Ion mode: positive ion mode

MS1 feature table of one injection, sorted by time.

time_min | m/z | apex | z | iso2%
5.29 | 236.939 | 6.1e0 | - | -
5.29 | 111.519 | 5.7e0 | - | -
5.30 | 1040.185 | 3.7e1 | - | -
5.30 | 546.031 | 2.2e1 | - | -
5.30 | 1007.234 | 1.7e1 | - | -
5.30 | 620.047 | 5.1e0 | - | -
5.31 | 592.047 | 5.1e1 | - | -
5.31 | 114.976 | 9.1e0 | - | -
5.32 | 757.184 | 5.4e1 | 1 | -
5.32 | 525.121 | 3.5e1 | - | -
5.32 | 590.073 | 3.3e1 | - | -
5.32 | 496.638 | 2.1e1 | - | -
5.32 | 102.011 | 1.4e1 | - | -
5.33 | 102.092 | 1.2e1 | - | -
5.34 | 214.177 | 5.3e1 | - | -
5.35 | 191.145 | 2.4e1 | - | -
5.35 | 469.037 | 1.4e1 | - | -
5.35 | 241.890 | 6.5e0 | - | -
5.37 | 169.975 | 1.8e1 | - | -
5.37 | 159.965 | 1.3e1 | - | -
5.38 | 141.960 | 4.6e1 | - | -
5.38 | 223.130 | 7.1e0 | - | -
5.40 | 815.185 | 1.4e1 | - | -
5.40 | 171.997 | 1.0e1 | - | -
5.41 | 114.971 | 1.3e1 | - | -
5.43 | 115.965 | 1.8e1 | - | -
5.43 | 130.006 | 1.3e1 | - | -
5.44 | 100.508 | 1.4e1 | - | -
5.45 | 111.982 | 2.3e1 | - | -
5.45 | 102.012 | 1.5e1 | - | -
5.45 | 154.992 | 2.0e1 | - | -
5.45 | 177.055 | 5.1e0 | - | -
5.47 | 158.006 | 3.0e1 | - | -
5.48 | 685.182 | 2.9e1 | - | -
5.48 | 139.984 | 8.1e0 | - | -
5.49 | 137.991 | 5.1e0 | - | -
5.50 | 111.980 | 2.0e1 | - | -
5.50 | 110.017 | 2.0e1 | - | -
5.51 | 269.174 | 1.0e1 | - | -
5.52 | 116.973 | 6.1e0 | - | -
5.53 | 771.205 | 5.0e1 | - | -
5.53 | 201.010 | 8.1e0 | - | -
5.54 | 691.211 | 2.6e1 | - | -
5.54 | 772.198 | 1.8e1 | - | -
5.54 | 516.151 | 1.2e1 | - | -
5.54 | 963.279 | 9.1e0 | - | -
5.55 | 714.199 | 3.0e1 | - | -
5.55 | 169.978 | 1.6e1 | - | -
5.55 | 111.519 | 1.1e1 | - | -
5.56 | 186.958 | 3.9e1 | - | -
5.56 | 515.155 | 3.8e1 | - | -
5.56 | 117.941 | 9.1e0 | - | -
5.56 | 182.969 | 1.5e1 | - | -
5.57 | 715.192 | 2.9e1 | - | -
5.57 | 130.008 | 1.8e1 | - | -
5.58 | 802.214 | 3.1e1 | - | -
5.58 | 715.176 | 2.6e1 | - | -
5.58 | 154.990 | 2.0e1 | - | -
5.58 | 609.269 | 5.1e0 | - | -
5.59 | 137.985 | 5.1e0 | - | -
5.61 | 303.890 | 7.1e0 | - | -
5.61 | 497.198 | 1.2e1 | - | -
5.62 | 141.958 | 4.6e1 | - | -
5.63 | 102.092 | 1.5e1 | - | -
5.66 | 469.235 | 9.1e0 | - | -
5.67 | 719.209 | 3.8e1 | 1 | -
5.67 | 110.020 | 2.3e1 | - | -
5.67 | 111.518 | 6.6e0 | - | -
5.67 | 201.007 | 5.3e0 | - | -
5.69 | 102.013 | 1.2e1 | - | -
5.69 | 126.965 | 6.2e0 | - | -
5.69 | 967.277 | 5.1e0 | - | -
5.72 | 128.952 | 5.1e1 | - | -
5.72 | 741.183 | 4.6e1 | - | -
5.72 | 567.159 | 4.6e1 | - | -
5.72 | 117.958 | 7.1e0 | - | -
5.72 | 143.033 | 7.1e0 | - | -
5.73 | 285.171 | 1.6e1 | - | -
5.73 | 171.145 | 5.8e0 | - | -
5.74 | 169.974 | 1.9e1 | - | -
5.74 | 711.185 | 1.2e1 | - | -
5.75 | 102.088 | 8.1e0 | - | -
5.76 | 186.959 | 4.0e1 | - | -
5.79 | 112.016 | 2.5e1 | - | -
5.79 | 111.521 | 1.0e1 | - | -
5.81 | 331.079 | 2.1e1 | - | -
5.81 | 130.008 | 1.8e1 | - | -
5.83 | 579.126 | 3.5e1 | 1 | -
5.83 | 115.970 | 1.3e1 | - | -
5.84 | 110.017 | 2.3e1 | - | -
5.85 | 145.930 | 1.9e1 | - | -
5.85 | 102.012 | 1.2e1 | - | -
5.86 | 141.959 | 4.8e1 | - | -
5.87 | 128.952 | 4.6e1 | - | -
5.87 | 111.984 | 1.9e1 | - | -
5.87 | 1548.432 | 8.6e0 | - | -
5.88 | 114.971 | 1.3e1 | - | -
5.89 | 154.992 | 1.8e1 | - | -
5.89 | 111.522 | 7.1e0 | - | -
5.89 | 102.030 | 7.5e0 | - | -
5.90 | 1293.855 | 8.4e0 | - | -
5.91 | 128.952 | 3.8e1 | - | -
5.92 | 139.039 | 2.9e1 | - | -
5.92 | 1548.274 | 1.2e1 | - | -
5.92 | 171.989 | 9.5e0 | - | -
5.93 | 186.956 | 3.7e1 | - | -
5.93 | 237.956 | 3.5e1 | - | -
5.93 | 121.029 | 1.9e1 | - | -
5.93 | 100.506 | 1.7e1 | - | -
5.94 | 115.968 | 1.4e1 | - | -
5.94 | 112.019 | 2.2e1 | - | -
5.95 | 1471.239 | 1.0e1 | - | -
5.96 | 169.976 | 1.8e1 | - | -
5.96 | 982.994 | 1.2e1 | - | -
5.97 | 158.003 | 3.4e1 | - | -
5.97 | 130.006 | 1.4e1 | - | -
5.97 | 144.981 | 5.1e0 | - | -
5.98 | 156.974 | 1.0e1 | - | -
5.99 | 110.021 | 1.6e1 | - | -
5.99 | 171.994 | 1.1e1 | - | -
6.00 | 126.961 | 8.3e0 | - | -
6.00 | 117.961 | 5.1e0 | - | -
6.01 | 211.132 | 4.6e1 | - | -
6.02 | 141.962 | 5.2e1 | - | -
6.03 | 102.093 | 1.4e1 | - | -
6.03 | 149.952 | 9.8e0 | - | -
6.04 | 100.507 | 1.4e1 | - | -
6.04 | 171.990 | 1.3e1 | - | -
6.05 | 112.019 | 2.2e1 | - | -
6.07 | 102.011 | 1.6e1 | - | -
6.07 | 303.886 | 6.1e0 | - | -
6.08 | 111.985 | 2.3e1 | - | -
6.08 | 111.521 | 1.1e1 | - | -
6.09 | 659.193 | 2.8e1 | - | -
6.09 | 775.199 | 2.4e1 | - | -
6.09 | 1048.554 | 1.2e1 | - | -
6.11 | 331.081 | 1.3e1 | - | -
6.16 | 116.973 | 5.8e0 | - | -
6.16 | 137.983 | 5.1e0 | - | -
6.18 | 102.089 | 1.1e1 | - | -
6.19 | 115.967 | 1.7e1 | - | -
6.22 | 110.016 | 2.0e1 | - | -
6.22 | 117.957 | 7.5e0 | - | -
6.24 | 169.982 | 1.5e1 | - | -
6.24 | 149.953 | 1.0e1 | - | -
6.25 | 112.014 | 2.2e1 | - | -
6.25 | 171.994 | 1.7e1 | - | -
6.26 | 130.009 | 1.7e1 | - | -
6.26 | 100.507 | 1.5e1 | - | -
6.27 | 158.003 | 4.2e1 | - | -
6.27 | 142.971 | 8.1e0 | - | -
6.27 | 102.508 | 6.1e0 | - | -
6.27 | 126.959 | 5.1e0 | - | -
6.29 | 449.229 | 6.1e0 | - | -
6.31 | 287.051 | 3.7e1 | - | -
6.32 | 100.511 | 1.2e1 | - | -
6.33 | 161.135 | 1.3e1 | - | -
6.33 | 613.162 | 1.1e1 | - | -
6.33 | 509.120 | 6.1e0 | - | -
6.33 | 145.937 | 1.3e1 | - | -
6.34 | 169.982 | 2.2e1 | - | -
6.34 | 399.184 | 8.1e0 | - | -
6.35 | 171.997 | 1.5e1 | - | -
6.35 | 126.955 | 6.1e0 | - | -
6.36 | 431.122 | 1.0e1 | - | -
6.38 | 669.170 | 2.5e1 | - | -
6.38 | 112.013 | 3.4e1 | - | -
6.39 | 478.150 | 2.0e1 | 1 | -
6.40 | 131.966 | 5.1e0 | - | -
6.41 | 112.960 | 1.3e1 | - | -
6.42 | 169.978 | 1.8e1 | - | -
6.42 | 171.153 | 5.1e0 | - | -
6.43 | 796.248 | 3.6e1 | - | -
6.44 | 236.939 | 9.1e0 | - | -
6.44 | 158.001 | 3.1e1 | - | -
6.44 | 111.983 | 2.6e1 | - | -
6.44 | 199.996 | 5.1e0 | - | -
6.45 | 143.037 | 9.1e0 | - | -
6.45 | 117.932 | 7.1e0 | - | -
6.49 | 114.975 | 9.1e0 | - | -
6.50 | 419.102 | 1.4e1 | - | -
6.51 | 139.024 | 8.1e0 | - | -
6.51 | 137.986 | 5.2e0 | - | -
6.52 | 102.011 | 1.4e1 | - | -
6.52 | 156.971 | 9.1e0 | - | -
6.53 | 112.017 | 2.9e1 | - | -
6.54 | 208.941 | 9.1e0 | - | -
6.55 | 126.962 | 8.1e0 | - | -
6.55 | 130.009 | 1.8e1 | - | -
6.55 | 102.089 | 8.1e0 | - | -
6.56 | 112.964 | 1.4e1 | - | -
6.56 | 139.986 | 1.2e1 | - | -
6.58 | 171.997 | 9.8e0 | - | -
6.58 | 236.935 | 9.4e0 | - | -
6.59 | 111.984 | 2.5e1 | - | -
6.60 | 143.960 | 1.3e1 | - | -
6.62 | 141.956 | 5.0e1 | - | -
6.65 | 130.006 | 1.9e1 | - | -
6.65 | 169.976 | 1.7e1 | - | -
6.67 | 115.968 | 1.7e1 | - | -
6.67 | 139.987 | 1.6e1 | - | -
6.67 | 140.990 | 7.6e0 | - | -
6.68 | 186.961 | 4.4e1 | - | -
6.70 | 111.984 | 2.8e1 | - | -
6.70 | 102.015 | 1.2e1 | - | -
6.70 | 112.513 | 8.1e0 | - | -
6.71 | 158.004 | 4.0e1 | - | -
6.72 | 140.958 | 8.1e0 | - | -
6.72 | 149.953 | 6.1e0 | - | -
6.73 | 127.968 | 5.1e0 | - | -
6.74 | 112.958 | 1.5e1 | - | -
6.74 | 171.996 | 1.4e1 | - | -
6.75 | 116.970 | 7.8e0 | - | -
6.76 | 154.996 | 2.1e1 | - | -
6.76 | 159.966 | 1.2e1 | - | -
6.77 | 139.982 | 2.2e1 | - | -
6.77 | 114.970 | 1.2e1 | - | -
6.77 | 113.018 | 5.1e0 | - | -
6.79 | 130.011 | 1.6e1 | - | -
6.79 | 557.154 | 6.1e0 | - | -
6.80 | 201.006 | 8.1e0 | - | -
6.80 | 111.517 | 7.6e0 | - | -
6.81 | 186.956 | 4.7e1 | - | -
6.81 | 117.959 | 1.1e1 | - | -
6.82 | 821.217 | 1.2e1 | - | -
6.82 | 100.011 | 7.1e0 | - | -
6.82 | 147.971 | 5.1e0 | - | -
6.82 | 117.935 | 1.1e1 | - | -
6.83 | 110.018 | 2.4e1 | - | -
6.86 | 159.970 | 1.0e1 | - | -
6.87 | 115.965 | 2.3e1 | - | -
6.88 | 275.880 | 6.5e0 | - | -
6.92 | 145.932 | 1.1e1 | - | -
6.92 | 142.960 | 8.1e0 | - | -
6.93 | 116.979 | 5.1e0 | - | -
6.94 | 182.981 | 1.9e1 | - | -
6.94 | 117.936 | 6.1e0 | - | -
6.95 | 186.954 | 4.4e1 | - | -
6.95 | 112.016 | 3.9e1 | - | -
6.96 | 111.980 | 2.1e1 | - | -
6.96 | 616.305 | 6.1e0 | - | -
6.97 | 171.993 | 1.8e1 | - | -
6.98 | 201.001 | 7.1e0 | - | -
6.98 | 102.015 | 1.7e1 | - | -
6.98 | 159.963 | 1.4e1 | - | -
6.98 | 331.092 | 1.2e1 | - | -
7.00 | 182.978 | 1.9e1 | - | -
7.01 | 154.999 | 1.6e1 | - | -
7.03 | 140.995 | 7.1e0 | - | -
7.04 | 153.974 | 7.0e0 | - | -
7.04 | 111.519 | 1.2e1 | - | -
7.04 | 149.955 | 6.1e0 | - | -
7.05 | 557.182 | 5.3e0 | - | -
7.06 | 145.929 | 1.3e1 | - | -
7.08 | 111.984 | 1.9e1 | - | -
7.08 | 159.964 | 1.6e1 | - | -
7.08 | 199.996 | 1.0e1 | - | -
7.09 | 115.966 | 1.9e1 | - | -
7.09 | 111.988 | 2.0e1 | - | -
7.09 | 139.990 | 1.9e1 | - | -
7.09 | 809.205 | 6.1e0 | - | -
7.10 | 186.958 | 3.7e1 | - | -
7.10 | 133.098 | 1.2e1 | - | -
7.10 | 529.159 | 8.0e0 | - | -
7.10 | 179.072 | 5.1e0 | - | -
7.10 | 283.106 | 5.1e0 | - | -
7.10 | 113.018 | 5.1e0 | - | -
7.11 | 505.357 | 6.1e0 | - | -
7.12 | 276.204 | 4.6e1 | - | -
7.12 | 711.369 | 4.2e1 | - | -
7.13 | 294.218 | 3.6e1 | - | -
7.13 | 714.073 | 9.1e0 | - | -
7.13 | 165.993 | 5.1e0 | - | -
7.15 | 199.985 | 9.1e0 | - | -
7.15 | 167.140 | 7.6e0 | - | -
7.16 | 114.969 | 1.0e1 | - | -
7.17 | 143.038 | 6.1e0 | - | -
7.20 | 159.118 | 1.6e1 | - | -
7.20 | 112.960 | 1.2e1 | - | -
7.20 | 267.066 | 2.1e1 | - | -
7.21 | 158.006 | 2.7e1 | - | -
7.22 | 145.930 | 1.5e1 | - | -
7.22 | 133.099 | 1.4e1 | - | -
7.23 | 111.518 | 1.3e1 | - | -
7.23 | 112.519 | 1.1e1 | - | -
7.24 | 128.952 | 5.4e1 | - | -
7.24 | 557.162 | 8.1e0 | - | -
7.25 | 102.086 | 9.1e0 | - | -
7.26 | 186.957 | 4.4e1 | - | -
7.26 | 137.991 | 8.1e0 | - | -
7.26 | 117.934 | 7.3e0 | - | -
7.27 | 169.980 | 1.5e1 | - | -
7.27 | 156.975 | 1.3e1 | - | -
7.27 | 100.955 | 6.1e0 | - | -
7.28 | 100.508 | 1.9e1 | - | -
7.28 | 139.988 | 1.5e1 | - | -
7.28 | 497.137 | 1.3e1 | - | -
7.28 | 117.958 | 1.0e1 | - | -
7.30 | 661.275 | 1.0e1 | - | -
7.31 | 158.000 | 3.2e1 | - | -
7.31 | 143.958 | 1.3e1 | - | -
7.31 | 141.958 | 5.2e1 | - | -
7.32 | 1462.193 | 8.1e0 | - | -
7.33 | 145.931 | 1.5e1 | - | -
7.33 | 117.932 | 6.2e0 | - | -
7.34 | 100.509 | 1.7e1 | - | -
7.34 | 142.965 | 8.1e0 | - | -
7.35 | 527.156 | 4.8e1 | - | -
7.35 | 112.519 | 9.1e0 | - | -
7.36 | 111.983 | 2.5e1 | - | -
7.36 | 201.014 | 9.1e0 | - | -
7.37 | 101.504 | 7.1e0 | - | -
7.37 | 114.968 | 1.1e1 | - | -
7.38 | 100.506 | 1.2e1 | - | -
7.38 | 236.941 | 8.1e0 | - | -
7.39 | 115.967 | 2.0e1 | - | -
7.39 | 139.023 | 7.1e0 | - | -
7.41 | 186.960 | 4.1e1 | - | -
7.41 | 137.964 | 5.5e0 | - | -
7.43 | 171.994 | 1.7e1 | - | -
7.43 | 131.976 | 5.1e0 | - | -
7.44 | 141.957 | 5.2e1 | - | -
7.44 | 112.016 | 3.7e1 | - | -
7.45 | 117.962 | 9.1e0 | - | -
7.47 | 186.953 | 4.7e1 | - | -
7.48 | 100.509 | 2.2e1 | - | -
7.48 | 102.016 | 1.6e1 | - | -
7.49 | 111.522 | 1.2e1 | - | -
7.50 | 157.999 | 2.5e1 | - | -
7.50 | 130.008 | 1.5e1 | - | -
7.50 | 403.159 | 6.1e0 | - | -
7.51 | 186.961 | 4.4e1 | - | -
7.51 | 111.981 | 2.4e1 | - | -
7.52 | 715.401 | 3.3e1 | 1 | -
7.52 | 385.163 | 3.1e1 | - | -
7.52 | 133.100 | 8.6e0 | - | -
7.53 | 141.961 | 4.7e1 | - | -
7.53 | 158.003 | 3.2e1 | - | -
7.53 | 113.015 | 1.0e1 | - | -
7.53 | 307.085 | 4.3e1 | - | -
7.53 | 714.399 | 3.9e1 | - | -
7.53 | 149.130 | 3.6e1 | - | -
7.53 | 135.110 | 7.1e0 | - | -
7.54 | 156.964 | 1.0e1 | - | -
7.58 | 186.957 | 4.5e1 | - | -
7.58 | 110.018 | 2.8e1 | - | -
7.58 | 308.099 | 1.0e1 | - | -
7.59 | 126.964 | 1.0e1 | - | -
7.60 | 139.984 | 1.5e1 | - | -
7.60 | 149.952 | 8.1e0 | - | -
7.60 | 100.009 | 5.1e0 | - | -
7.61 | 102.012 | 1.4e1 | - | -
7.61 | 259.206 | 7.1e0 | - | -
7.62 | 165.127 | 2.7e1 | - | -
7.62 | 159.962 | 1.5e1 | - | -
7.62 | 253.075 | 7.1e0 | - | -
7.62 | 107.085 | 7.1e0 | - | -
7.63 | 141.958 | 5.4e1 | - | -
7.63 | 353.232 | 5.1e1 | - | -
7.63 | 376.311 | 1.6e1 | - | -
7.63 | 251.076 | 8.3e0 | - | -
7.64 | 121.103 | 1.2e1 | - | -
7.64 | 426.174 | 7.1e0 | - | -
7.64 | 598.319 | 4.6e1 | - | -
7.64 | 599.317 | 3.9e1 | - | -
7.64 | 180.147 | 2.5e1 | - | -
7.65 | 385.164 | 3.9e1 | - | -
7.65 | 197.153 | 3.4e1 | - | -
7.65 | 482.234 | 2.4e1 | - | -
7.66 | 116.975 | 6.1e0 | - | -
7.67 | 266.060 | 5.0e1 | - | -
7.67 | 366.147 | 4.3e1 | - | -
7.67 | 387.165 | 3.4e1 | - | -
7.67 | 149.134 | 3.2e1 | - | -
7.68 | 715.412 | 3.5e1 | - | -
7.68 | 376.302 | 2.2e1 | - | -
7.68 | 601.327 | 1.7e1 | - | -
7.68 | 308.089 | 1.6e1 | - | -
7.68 | 251.066 | 8.1e0 | - | -
7.69 | 177.129 | 2.0e1 | - | -
7.69 | 135.117 | 2.0e1 | - | -
7.69 | 109.103 | 6.9e0 | - | -
7.70 | 279.094 | 4.8e1 | - | -
7.70 | 165.130 | 1.1e1 | - | -
7.72 | 171.996 | 1.5e1 | - | -
7.72 | 309.108 | 1.1e1 | - | -
7.73 | 185.984 | 5.1e0 | - | -
7.74 | 145.928 | 9.1e0 | - | -
7.75 | 102.091 | 1.1e1 | - | -
7.75 | 114.973 | 1.1e1 | - | -
7.75 | 112.515 | 7.1e0 | - | -
7.75 | 101.072 | 7.0e0 | - | -
7.75 | 123.080 | 5.1e0 | - | -
7.76 | 269.086 | 4.9e1 | - | -
7.76 | 139.983 | 2.1e1 | - | -
7.77 | 111.983 | 2.1e1 | - | -
7.77 | 137.973 | 5.4e0 | - | -
7.78 | 197.156 | 4.5e1 | - | -
7.78 | 158.000 | 2.5e1 | - | -
7.78 | 109.099 | 6.1e0 | - | -
